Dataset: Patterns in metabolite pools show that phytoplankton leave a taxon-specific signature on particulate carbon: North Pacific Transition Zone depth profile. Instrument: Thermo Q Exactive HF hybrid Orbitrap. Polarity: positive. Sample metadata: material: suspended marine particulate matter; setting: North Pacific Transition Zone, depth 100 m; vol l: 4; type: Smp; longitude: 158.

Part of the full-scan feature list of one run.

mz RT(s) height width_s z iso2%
214.089 5 2.7e7 4 1 5
212.074 5 6.8e5 4 1 -
228.069 5 6.4e5 3 - -
210.058 5 3.7e5 3 - -
170.027 5 1.7e5 3 - -
84.081 6 1.7e7 4 1 -
74.061 6 2.3e6 5 - -
80.050 6 1.7e6 4 - -
231.116 6 9.2e5 5 - -
60.045 6 7.4e5 5 - -
118.065 6 7.3e5 4 - -
126.066 6 6.8e5 11 - -
123.079 6 2.0e5 4 - -
124.087 7 1.6e7 3 - -
98.072 7 1.1e7 5 - -
99.092 7 1.9e6 4 - -
99.056 7 1.0e6 4 - -
81.045 7 8.5e5 7 - -
68.050 7 8.3e5 5 - -
86.060 7 8.0e5 5 - -
102.092 7 6.8e5 4 - -
149.082 7 4.9e5 6 - -
85.077 7 4.2e5 5 - -
61.040 7 3.6e5 5 - -
74.097 7 3.8e8 3 1 -
139.123 7 3.6e8 3 - -
72.081 7 2.3e8 4 1 -
111.092 7 2.0e8 3 - -
115.123 7 4.1e7 4 - -
116.107 7 3.9e7 3 1 -
141.138 7 3.4e7 3 - -
113.107 7 3.2e7 3 1 -
167.154 7 3.2e7 5 - -
125.107 7 1.5e7 3 - -
98.097 7 1.4e7 3 - -
140.107 7 1.2e7 4 - -
112.076 7 1.1e7 4 1 -
96.081 7 7.9e6 3 - -
157.133 7 6.9e6 3 - -
97.076 7 6.8e6 3 - -
88.076 7 5.5e6 5 1 -
114.091 7 5.4e6 6 1 -
70.066 7 3.7e6 4 - -
100.112 7 3.3e6 3 - -
130.086 7 3.1e6 4 - -
140.120 7 3.1e6 5 - -
159.149 7 3.1e6 5 - -
160.133 7 1.9e6 3 - -
158.117 7 1.4e6 3 - -
185.165 7 1.3e6 5 - -
73.078 7 1.1e6 3 - -
182.165 7 1.1e6 5 - -
168.069 7 9.7e5 6 - -
142.123 7 8.7e5 5 - -
86.097 7 7.0e5 4 - -
118.123 7 6.5e5 4 - -
156.149 7 6.4e5 5 - -
101.108 7 5.5e5 4 - -
227.559 7 4.9e5 7 - -
173.128 7 4.5e5 5 - -
123.092 7 4.3e5 5 - -
129.102 7 4.2e5 6 - -
60.081 7 3.8e5 7 - -
155.118 7 3.7e5 5 - -
172.097 7 3.7e5 4 - -
127.123 7 2.7e5 5 - -
138.091 7 2.4e5 6 - -
169.097 7 2.3e5 6 - -
227.565 7 1.8e5 6 - -
87.092 8 4.4e6 3 1 -
397.165 8 3.1e6 3 - -
212.033 8 6.8e5 15 - -
89.108 8 6.6e5 6 - -
252.025 8 4.4e5 6 - -
424.023 8 3.1e5 5 - -
259.147 8 3.1e5 5 - -
73.077 8 2.3e5 6 - -
137.107 8 1.7e5 16 - -
128.953 9 6.8e7 6 1 -
234.917 9 1.1e7 5 - -
168.946 9 6.8e6 5 1 -
274.910 9 6.3e6 5 - -
340.882 9 2.4e6 5 - -
296.918 9 2.3e6 5 - -
318.900 9 2.3e6 5 - -
380.900 9 1.9e6 5 - -
526.883 9 1.8e6 5 - -
274.936 9 1.1e6 6 - -
358.918 9 1.1e6 5 - -
464.882 9 1.0e6 5 - -
212.936 9 9.7e5 5 - -
252.928 9 7.4e5 5 - -
256.059 9 5.8e5 16 - -
208.938 9 5.8e5 5 - -
362.023 9 4.7e5 8 - -
131.118 9 4.4e5 14 - -
166.975 9 3.4e5 11 - -
570.846 9 2.9e5 5 - -
654.828 9 2.3e5 5 - -
314.902 9 2.1e5 4 - -
508.846 9 2.0e5 5 - -
592.828 9 1.8e5 3 - -
236.922 9 1.6e5 4 - -
62.982 10 9.7e6 8 - -
64.016 10 7.0e6 11 1 -
428.275 10 1.6e6 22 1 -
149.013 10 1.3e6 12 - -
106.972 10 7.8e5 9 - -
151.012 10 6.8e5 10 - -
169.980 10 5.7e5 5 - -
104.009 10 3.8e5 9 - -
285.181 10 2.1e5 31 - -
95.024 10 2.0e5 621 - -
147.998 10 2.0e5 8 - -
181.170 10 1.9e5 554 - -
309.040 10 1.9e5 5 - -
381.238 10 1.6e5 14 - -
341.103 11 2.2e6 25 - -
383.399 11 2.0e5 25 - -
105.043 12 1.6e6 16 1 -
94.066 12 1.0e6 20 1 -
324.077 14 3.2e6 8 - -
397.166 14 2.9e6 4 1 -
125.107 14 9.8e5 3 - -
177.045 14 5.3e5 4 - -
160.133 14 4.4e5 4 - -
427.025 14 2.6e5 4 - -
179.043 14 2.3e5 4 - -
438.192 14 2.0e5 4 - -
370.138 14 1.7e5 7 - -
284.197 15 4.1e5 20 - -
237.946 16 2.0e5 12 - -
357.967 16 1.8e5 16 - -
103.131 16 1.8e5 451 - -
257.153 17 5.5e5 25 - -
384.978 17 2.0e5 20 - -
130.065 17 1.7e5 34 - -
108.081 17 2.7e5 33 - -
296.045 18 1.0e7 30 1 -
269.035 18 9.1e5 31 - -
398.994 19 3.7e5 35 - -
400.992 19 1.6e5 31 - -
135.102 21 5.1e5 17 - -
90.092 22 9.6e5 610 - -
135.102 27 5.2e5 9 - -
125.082 27 5.0e5 14 1 -
89.116 36 1.9e5 578 - -
92.037 50 3.7e5 537 - -
125.082 73 5.9e5 110 - -
84.064 73 4.5e5 68 - -
265.104 99 2.4e5 7 - -
288.290 100 2.6e5 13 - -
338.342 102 2.9e5 119 - -
282.279 102 2.2e5 119 - -
217.107 103 4.1e5 6 1 -
256.175 103 1.8e5 7 - -
234.134 103 1.7e5 6 - -
391.285 104 3.3e5 7 1 -
401.306 104 1.8e5 10 1 -
149.060 106 1.7e5 6 - -
375.290 111 2.1e5 8 1 -
99.092 112 3.5e5 6 - -
432.280 113 2.0e5 6 - -
388.254 114 3.4e5 6 1 -
190.032 115 1.6e5 6 - -
344.228 117 6.0e5 5 1 -
88.076 119 6.5e5 70 - -
300.202 120 6.0e5 5 1 -
188.958 120 5.1e5 141 - -
190.957 120 4.7e5 131 - -
283.175 120 2.8e5 5 - -
279.890 120 2.3e5 118 - -
277.890 120 2.1e5 69 - -
192.159 121 1.8e5 6 - -
244.191 122 2.8e5 6 - -
226.180 122 2.7e5 6 - -
123.092 123 2.9e5 14 - -
134.064 123 1.9e5 6 - -
239.149 124 7.2e5 5 1 -
256.175 124 4.0e5 5 - -
226.144 129 5.8e5 6 1 -
324.846 129 3.2e5 110 - -
322.847 129 2.6e5 107 - -
385.110 129 2.1e5 5 - -
302.196 129 1.8e5 6 - -
195.123 130 2.3e6 5 1 2
186.113 130 1.0e6 5 1 -
212.149 130 4.2e5 5 - -
119.086 132 4.6e5 5 - -
181.026 134 2.8e5 5 - -
198.053 134 1.7e5 5 - -
183.102 134 1.1e6 16 1 -
218.139 134 4.0e5 17 1 -
223.094 134 2.6e5 15 - -
165.091 135 7.7e5 18 - -
202.180 135 7.6e5 6 1 -
246.170 135 6.3e5 12 1 -
227.175 136 4.2e5 5 1 -
91.055 136 4.1e5 18 - -
123.081 136 1.7e5 18 - -
119.086 137 5.1e5 10 - -
210.160 137 3.1e5 5 - -
137.096 137 2.9e5 19 - -
182.118 138 5.9e6 16 1 -
151.097 138 2.6e6 4 1 2
132.102 138 1.9e6 4 1 -
168.123 138 1.6e6 5 - -
239.175 138 4.3e5 5 - -
166.098 138 3.8e5 131 1 22
282.170 138 3.4e5 24 - -
130.086 138 2.5e5 10 - -
187.144 138 2.1e5 5 - -
139.087 138 1.9e5 15 - -
284.149 138 1.8e5 21 - -
170.118 138 1.6e5 5 - -
264.159 138 1.6e5 26 - -
124.087 139 6.4e6 5 1 1
125.082 139 1.8e6 4 1 20
153.074 139 1.5e6 6 1 -
239.139 139 8.2e5 5 1 -
165.114 139 7.8e5 5 1 -
100.076 139 7.7e5 5 - -
185.100 139 5.8e5 6 1 13
247.167 139 5.7e5 5 1 -
284.197 139 3.1e5 5 - -
211.144 139 2.3e5 4 - -
167.093 139 2.1e5 8 - -
152.082 139 2.0e5 129 - -
110.060 139 1.7e5 10 - -
98.072 140 1.2e6 5 - -
206.139 140 9.2e5 5 1 -
111.056 140 5.3e5 170 - -
164.107 140 2.4e5 25 - -
315.301 140 2.1e5 7 - -
163.098 140 2.1e5 6 - -
101.071 141 2.9e6 11 1 -
200.128 141 1.7e6 19 1 -
110.072 141 7.1e5 40 1 -
113.071 141 3.6e5 142 - -
147.080 141 3.3e5 18 - -
225.207 141 2.2e5 44 1 -
228.123 141 2.0e5 9 - -
126.066 142 1.2e6 134 1 -
241.105 142 3.4e5 10 - -
125.071 143 1.4e6 19 1 5
69.045 143 1.9e5 158 - -
63.064 143 1.9e5 93 - -
61.040 144 6.5e5 108 - -
119.086 145 2.8e5 8 - -
128.082 146 2.3e5 26 - -
244.155 148 1.6e5 5 - -
100.076 161 6.7e5 82 - -
74.097 163 1.8e7 13 1 -
72.081 163 1.1e6 15 1 -
116.107 163 9.0e5 13 1 -
139.123 163 6.9e5 30 1 -
113.108 163 6.5e5 25 1 -
115.123 163 4.7e5 14 1 -
141.139 163 2.1e5 13 - -
98.097 163 2.1e5 17 - -
324.077 163 1.8e5 12 - -
257.153 165 6.6e5 44 1 -
269.035 165 4.8e5 44 - -
284.197 165 2.1e5 88 - -
296.046 166 5.4e6 37 1 -
341.104 166 1.1e6 22 - -
428.276 166 1.1e6 43 - -
149.014 166 6.3e5 29 1 44
398.994 167 4.0e5 29 1 45
357.967 167 1.8e5 30 - -
384.978 168 1.7e5 27 - -
429.279 171 2.6e5 38 - -
88.076 177 4.9e5 15 - -
101.071 179 1.9e6 369 1 -
147.984 196 2.2e5 183 - -
144.982 197 1.2e7 185 - -
233.915 197 4.9e6 51 - -
235.913 197 4.4e6 51 1 22
150.113 197 2.6e5 13 - -
353.936 198 1.8e6 99 1 46
322.848 198 4.8e5 40 1 -
103.956 198 2.1e5 175 - -
442.869 198 1.9e5 47 - -
192.888 198 1.7e5 36 - -
326.844 199 3.1e5 39 - -
444.867 199 1.8e5 43 - -
146.980 200 5.2e6 185 - -
324.846 200 6.1e5 40 - -
145.986 201 5.1e5 186 - -
171.084 222 9.5e6 7 1 -
153.074 222 5.6e6 7 1 -
150.112 222 8.7e5 11 1 -
154.077 222 4.1e5 7 - -
170.100 222 2.6e5 10 - -
125.079 222 1.9e5 7 - -
172.091 225 4.9e5 5 1 -
121.040 228 6.2e5 29 1 -
139.050 228 5.0e5 30 - -
88.076 242 5.9e5 153 1 -
383.153 259 2.2e5 23 1 -
270.134 264 2.2e5 41 - -
397.912 269 1.6e5 95 - -
268.104 271 3.9e5 22 1 -
273.089 271 2.1e5 22 - -
195.081 277 1.7e5 37 - -
265.004 284 4.9e5 491 - -
136.062 285 2.2e6 17 1 -
339.621 285 2.0e5 177 - -
357.098 293 2.0e5 181 - -
103.956 307 3.9e5 35 - -
656.253 307 3.0e5 122 1 14
456.885 307 1.6e5 30 - -
83.061 308 9.8e6 643 - -
411.780 308 4.1e5 12 - -
353.936 309 2.8e6 74 1 45
442.869 309 5.3e5 23 1 87
105.954 309 2.0e5 30 - -
144.982 310 2.1e7 39 1 45
324.846 310 4.0e6 15 1 46
322.848 310 3.0e6 15 1 -
237.911 310 2.8e6 23 1 -
413.778 310 6.6e5 13 1 71
192.888 310 4.6e5 20 - -
194.886 310 4.0e5 23 - -
328.842 310 2.7e5 15 - -
165.009 310 2.6e5 55 - -
233.915 311 1.5e7 22 1 89
221.897 311 3.4e5 23 - -
151.012 311 1.8e5 29 - -
219.899 312 3.8e5 25 - -
149.014 312 3.8e5 21 - -
130.967 312 2.3e5 37 - -
398.994 314 2.5e5 41 - -
84.064 316 4.7e5 433 - -
215.106 325 2.0e5 14 - -
154.053 326 9.5e5 15 1 5
383.218 326 3.7e5 436 - -
199.111 326 2.0e5 13 - -
530.143 326 1.8e5 16 1 -
116.144 330 2.5e6 611 - -
279.890 331 2.5e5 146 - -
138.055 332 1.6e7 21 1 -
277.890 332 1.9e5 97 - -
181.102 345 5.1e5 26 - -
117.147 353 2.0e5 599 - -
166.086 357 2.4e5 36 - -
120.081 360 1.6e5 30 - -
97.077 361 4.2e5 54 - -
130.159 362 4.6e5 517 - -
174.137 362 2.0e5 26 - -
125.082 379 5.8e5 332 - -
188.958 379 3.8e5 191 - -
292.014 380 3.0e5 427 - -
97.076 381 4.9e5 234 1 -
400.244 385 4.3e5 374 - -
247.167 389 1.7e5 304 - -
125.071 391 9.7e5 392 1 -
239.139 391 5.5e5 264 - -
110.072 392 5.7e5 354 - -
109.076 398 6.7e5 282 - -
190.957 398 3.7e5 189 - -
126.103 398 3.6e5 138 - -
444.271 398 2.4e5 200 - -
88.076 399 5.1e5 87 - -
312.041 401 7.4e5 329 1 -
225.207 401 1.9e5 300 1 -
213.094 401 1.8e5 23 - -
137.046 402 7.9e5 25 1 -
144.102 404 1.5e6 22 1 -
276.196 404 2.4e5 396 - -
212.139 409 3.0e5 26 - -
132.102 410 3.7e6 24 1 -
111.056 410 4.9e5 124 - -
241.155 411 1.9e5 368 - -
77.080 412 9.5e5 20 - -
127.073 413 1.8e5 13 - -
151.144 414 4.0e5 15 - -
184.064 414 2.7e5 14 - -
76.076 415 2.8e7 20 - -
112.051 420 2.1e6 13 1 -
126.103 420 3.4e5 13 - -
99.056 423 8.5e5 550 - -
157.097 423 3.8e5 22 - -
88.076 427 5.5e5 12 - -
96.064 427 4.9e5 119 - -
160.097 427 3.0e5 21 - -
152.071 430 2.9e5 20 - -
95.061 434 8.3e6 212 - -
98.072 434 8.4e5 131 - -
126.103 434 4.7e5 37 1 -
140.082 434 3.4e5 102 - -
136.087 434 3.0e5 326 - -
442.869 434 2.6e5 89 - -
122.071 434 2.3e5 292 - -
126.066 435 1.5e6 166 - -
87.092 436 5.2e5 5 - -
112.087 439 4.2e6 205 - -
179.005 440 5.5e5 17 - -
96.064 440 4.5e5 47 - -
186.124 445 1.6e6 134 - -
